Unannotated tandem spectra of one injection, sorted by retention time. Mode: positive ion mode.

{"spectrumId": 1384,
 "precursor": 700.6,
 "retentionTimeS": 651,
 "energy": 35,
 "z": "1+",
 "ions": [[616.4, 100], [532.6, 17]]}

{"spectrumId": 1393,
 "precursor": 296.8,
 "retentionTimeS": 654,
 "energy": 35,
 "ions": [[212.8, 100]]}

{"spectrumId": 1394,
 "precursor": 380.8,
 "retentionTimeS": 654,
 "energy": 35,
 "ions": [[296.7, 100], [212.9, 2]]}

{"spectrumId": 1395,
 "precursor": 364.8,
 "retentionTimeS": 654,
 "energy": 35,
 "ions": [[280.7, 100], [296.7, 43], [212.8, 24]]}

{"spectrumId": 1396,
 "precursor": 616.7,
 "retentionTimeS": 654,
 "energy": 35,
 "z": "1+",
 "ions": [[532.5, 100], [448.6, 10], [464.7, 5], [548.6, 4], [380.7, 3], [530.8, 2]]}

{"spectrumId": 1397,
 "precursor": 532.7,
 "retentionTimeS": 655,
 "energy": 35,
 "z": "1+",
 "ions": [[448.6, 100], [380.8, 13], [364.8, 7], [464.7, 3], [374.8, 3], [296.8, 2]]}

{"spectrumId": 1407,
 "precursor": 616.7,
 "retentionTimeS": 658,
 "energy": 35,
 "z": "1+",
 "ions": [[532.6, 100], [448.6, 14], [464.6, 5], [380.8, 3]]}

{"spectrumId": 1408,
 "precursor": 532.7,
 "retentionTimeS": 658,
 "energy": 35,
 "ions": [[448.7, 100], [380.7, 17], [364.8, 9], [296.8, 3], [464.2, 3], [464.8, 2]]}

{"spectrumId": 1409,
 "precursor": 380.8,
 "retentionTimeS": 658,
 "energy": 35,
 "ions": [[296.7, 100], [362.0, 3], [212.8, 3]]}

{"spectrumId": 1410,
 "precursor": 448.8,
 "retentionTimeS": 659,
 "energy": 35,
 "ions": [[364.7, 100], [380.6, 14]]}

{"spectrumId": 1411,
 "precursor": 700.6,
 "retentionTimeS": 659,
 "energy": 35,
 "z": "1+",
 "ions": [[616.5, 100], [532.5, 18], [448.8, 2]]}

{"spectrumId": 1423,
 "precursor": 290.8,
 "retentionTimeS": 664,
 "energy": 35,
 "ions": [[206.8, 100], [122.8, 2]]}

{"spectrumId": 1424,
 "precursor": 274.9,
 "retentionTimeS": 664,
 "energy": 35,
 "ions": [[190.8, 100], [206.8, 56], [122.8, 34]]}

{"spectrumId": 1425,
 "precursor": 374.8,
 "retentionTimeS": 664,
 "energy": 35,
 "ions": [[290.7, 100], [356.9, 9], [314.9, 4]]}

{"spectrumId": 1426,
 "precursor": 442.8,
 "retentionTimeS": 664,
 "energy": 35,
 "ions": [[290.7, 100], [358.8, 43], [274.8, 15], [375.0, 11], [206.9, 8]]}

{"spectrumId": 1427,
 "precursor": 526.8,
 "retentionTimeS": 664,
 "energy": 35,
 "ions": [[442.5, 100], [290.8, 12], [358.7, 10], [374.7, 7], [458.7, 4], [274.8, 3], [480.7, 3], [420.7, 2]]}

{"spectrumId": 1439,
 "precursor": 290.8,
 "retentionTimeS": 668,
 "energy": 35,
 "ions": [[206.8, 100], [122.8, 2]]}

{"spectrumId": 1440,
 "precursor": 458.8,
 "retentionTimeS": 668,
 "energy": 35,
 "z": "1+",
 "ions": [[290.7, 100], [374.7, 35], [206.8, 12], [398.9, 3]]}

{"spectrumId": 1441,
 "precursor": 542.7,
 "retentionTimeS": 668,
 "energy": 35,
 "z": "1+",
 "ions": [[458.5, 100], [290.8, 12], [374.7, 7]]}

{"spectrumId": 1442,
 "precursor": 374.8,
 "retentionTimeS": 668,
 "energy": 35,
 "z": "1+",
 "ions": [[290.7, 100], [314.9, 7], [357.0, 7], [212.8, 4]]}

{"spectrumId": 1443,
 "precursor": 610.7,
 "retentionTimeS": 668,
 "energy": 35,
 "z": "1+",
 "ions": [[526.4, 100], [442.7, 10], [527.0, 7], [501.9, 6], [542.5, 4], [402.0, 3], [458.6, 3], [564.6, 3]]}

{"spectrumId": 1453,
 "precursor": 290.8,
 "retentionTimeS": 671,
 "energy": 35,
 "ions": [[206.7, 100], [122.8, 2]]}

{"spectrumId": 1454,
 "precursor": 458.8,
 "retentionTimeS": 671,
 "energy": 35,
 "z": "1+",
 "ions": [[290.7, 100], [374.7, 32], [206.9, 15], [398.8, 2]]}

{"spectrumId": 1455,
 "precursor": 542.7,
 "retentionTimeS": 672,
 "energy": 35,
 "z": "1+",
 "ions": [[458.5, 100], [290.8, 12], [374.8, 5]]}

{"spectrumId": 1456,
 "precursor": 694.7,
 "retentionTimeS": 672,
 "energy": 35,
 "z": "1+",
 "ions": [[526.5, 100], [542.5, 71], [610.4, 61], [442.5, 21], [458.6, 20], [290.8, 12], [588.6, 3], [648.5, 3], [607.8, 2], [358.7, 2]]}

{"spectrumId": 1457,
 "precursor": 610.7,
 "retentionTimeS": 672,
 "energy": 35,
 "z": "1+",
 "ions": [[526.5, 100], [610.7, 15], [524.9, 11], [430.9, 10], [442.6, 9], [524.1, 9], [440.8, 8], [456.6, 4], [206.8, 4], [542.4, 4], [564.9, 3], [290.8, 3]]}

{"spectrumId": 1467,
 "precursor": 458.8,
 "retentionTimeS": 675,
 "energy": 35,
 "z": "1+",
 "ions": [[290.8, 100], [374.6, 29], [206.9, 9]]}

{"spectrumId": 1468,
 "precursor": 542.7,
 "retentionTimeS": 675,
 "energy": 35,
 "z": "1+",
 "ions": [[458.5, 100], [290.7, 13], [374.7, 6]]}

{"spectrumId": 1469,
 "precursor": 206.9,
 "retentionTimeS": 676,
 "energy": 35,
 "ions": [[122.7, 100]]}

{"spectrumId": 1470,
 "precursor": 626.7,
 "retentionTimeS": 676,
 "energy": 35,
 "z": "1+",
 "ions": [[542.5, 100], [626.8, 49], [414.8, 25], [430.8, 19], [608.5, 17], [580.6, 13], [541.7, 9], [583.2, 9], [446.6, 8], [456.6, 8], [458.2, 8], [603.3, 7], [618.7, 7], [458.8, 6], [543.1, 6], [584.7, 6], [495.0, 6], [370.8, 4], [540.6, 4], [432.5, 3], [388.8, 3], [539.8, 2]]}

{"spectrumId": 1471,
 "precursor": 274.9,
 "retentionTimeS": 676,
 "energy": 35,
 "ions": [[190.8, 100], [206.8, 56], [122.7, 33]]}

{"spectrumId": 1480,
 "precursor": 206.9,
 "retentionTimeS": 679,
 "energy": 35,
 "ions": [[122.8, 100]]}

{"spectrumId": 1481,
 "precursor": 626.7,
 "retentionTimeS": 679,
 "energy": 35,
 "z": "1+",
 "ions": [[542.5, 100], [626.7, 29], [430.8, 21], [580.5, 15], [584.0, 10], [414.7, 9], [584.8, 8], [608.6, 7], [540.4, 7], [508.8, 7], [446.7, 5], [566.6, 5], [472.3, 4], [541.6, 4], [458.9, 4], [458.3, 4], [603.6, 4], [456.9, 3], [558.5, 3], [490.4, 3], [561.6, 3], [448.7, 2], [410.7, 2]]}

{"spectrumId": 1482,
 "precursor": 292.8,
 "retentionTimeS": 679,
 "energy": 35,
 "ions": [[208.7, 100], [206.8, 32]]}

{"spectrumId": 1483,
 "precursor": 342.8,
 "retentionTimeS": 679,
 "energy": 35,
 "ions": [[324.1, 100], [258.9, 26], [275.0, 12], [296.1, 8], [206.6, 5], [160.8, 3], [342.5, 3], [212.9, 2]]}

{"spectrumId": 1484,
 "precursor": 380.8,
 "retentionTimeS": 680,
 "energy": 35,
 "ions": [[296.7, 100], [334.7, 38], [212.8, 15]]}

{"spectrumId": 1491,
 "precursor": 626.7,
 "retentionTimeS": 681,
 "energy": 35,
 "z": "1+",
 "ions": [[542.5, 100], [458.6, 19], [580.6, 4], [290.7, 2]]}

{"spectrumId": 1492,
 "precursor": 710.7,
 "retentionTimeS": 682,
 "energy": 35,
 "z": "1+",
 "ions": [[542.7, 100], [626.0, 94], [626.7, 80], [664.5, 56], [458.1, 45], [542.0, 33], [458.9, 29], [580.6, 15], [624.6, 13], [290.7, 11], [578.6, 10], [692.8, 10], [636.6, 9], [540.8, 7], [597.9, 7], [680.3, 4], [374.8, 4], [498.9, 3], [668.5, 2]]}

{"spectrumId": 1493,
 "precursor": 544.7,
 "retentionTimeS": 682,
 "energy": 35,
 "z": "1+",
 "ions": [[460.5, 100], [458.5, 17], [292.8, 9], [290.8, 7], [376.6, 5], [374.6, 2]]}

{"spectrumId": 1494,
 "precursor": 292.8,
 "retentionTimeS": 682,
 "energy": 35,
 "ions": [[208.8, 100], [206.8, 35]]}

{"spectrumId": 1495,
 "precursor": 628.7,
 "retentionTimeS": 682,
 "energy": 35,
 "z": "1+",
 "ions": [[544.6, 100], [582.6, 7], [605.2, 4], [542.7, 3], [560.6, 3], [460.6, 2], [586.2, 2], [458.7, 2]]}

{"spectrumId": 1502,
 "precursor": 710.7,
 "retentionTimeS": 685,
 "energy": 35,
 "ions": [[664.5, 100], [626.5, 96], [625.8, 59], [542.4, 52], [686.8, 17], [636.5, 17], [624.4, 17], [634.5, 7], [580.5, 6], [458.5, 6], [574.1, 6], [368.8, 4], [674.6, 4], [668.6, 4], [672.4, 4], [543.1, 3], [627.2, 3], [578.6, 3], [692.0, 3], [275.0, 2], [687.6, 2], [654.0, 2]]}

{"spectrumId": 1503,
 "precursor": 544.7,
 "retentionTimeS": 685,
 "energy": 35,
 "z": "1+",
 "ions": [[460.6, 100], [460.0, 31], [458.5, 21], [292.8, 12], [376.6, 9], [290.8, 7], [498.7, 3], [526.7, 3], [374.5, 2]]}

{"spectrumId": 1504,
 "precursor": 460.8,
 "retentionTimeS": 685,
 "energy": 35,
 "ions": [[292.7, 100], [376.6, 50], [290.7, 41], [208.9, 11], [206.8, 10], [386.7, 7], [374.6, 5], [424.8, 3], [212.9, 2], [414.9, 2]]}

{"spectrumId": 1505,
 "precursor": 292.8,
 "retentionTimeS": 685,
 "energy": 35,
 "ions": [[208.8, 100], [206.7, 22]]}

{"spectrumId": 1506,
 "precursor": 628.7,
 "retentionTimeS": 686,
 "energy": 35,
 "ions": [[544.6, 100], [582.5, 25], [460.7, 8], [542.6, 8], [605.4, 5], [592.0, 4], [459.0, 4], [610.7, 4], [522.6, 3], [560.6, 3], [459.9, 2], [476.7, 2]]}

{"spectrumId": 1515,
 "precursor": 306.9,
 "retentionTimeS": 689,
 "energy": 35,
 "ions": [[208.9, 100], [174.7, 36], [270.8, 19], [215.0, 9], [288.2, 9], [289.0, 9], [156.9, 2]]}

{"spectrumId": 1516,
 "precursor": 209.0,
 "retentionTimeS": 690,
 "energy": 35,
 "ions": [[191.9, 100], [190.8, 55], [124.8, 3]]}

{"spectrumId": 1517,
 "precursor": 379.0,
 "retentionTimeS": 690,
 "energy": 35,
 "ions": [[208.9, 100]]}

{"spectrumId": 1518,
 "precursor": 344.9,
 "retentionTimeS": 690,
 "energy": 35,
 "ions": [[212.8, 100], [327.0, 5], [208.9, 4]]}

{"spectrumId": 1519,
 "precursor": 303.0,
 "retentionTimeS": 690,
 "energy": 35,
 "ions": [[286.0, 100], [284.8, 56], [259.0, 27], [170.9, 25], [258.0, 20], [257.3, 17], [122.8, 15], [242.0, 14], [273.0, 10], [196.9, 10], [186.1, 9], [213.5, 9], [268.2, 8], [109.8, 7], [267.3, 7], [157.2, 6], [241.2, 5], [232.2, 5], [249.1, 5], [269.0, 4], [151.1, 4], [265.0, 4], [253.6, 4], [192.9, 4], [294.1, 4], [215.2, 3], [217.6, 3], [230.0, 3]]}

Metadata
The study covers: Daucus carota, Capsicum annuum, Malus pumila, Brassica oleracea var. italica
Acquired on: LTQ-FT (Thermo Fisher Scientific)
This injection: organism: Daucus carota; isolate: KDRI2022_SE62_KP003; tissue: root
Project: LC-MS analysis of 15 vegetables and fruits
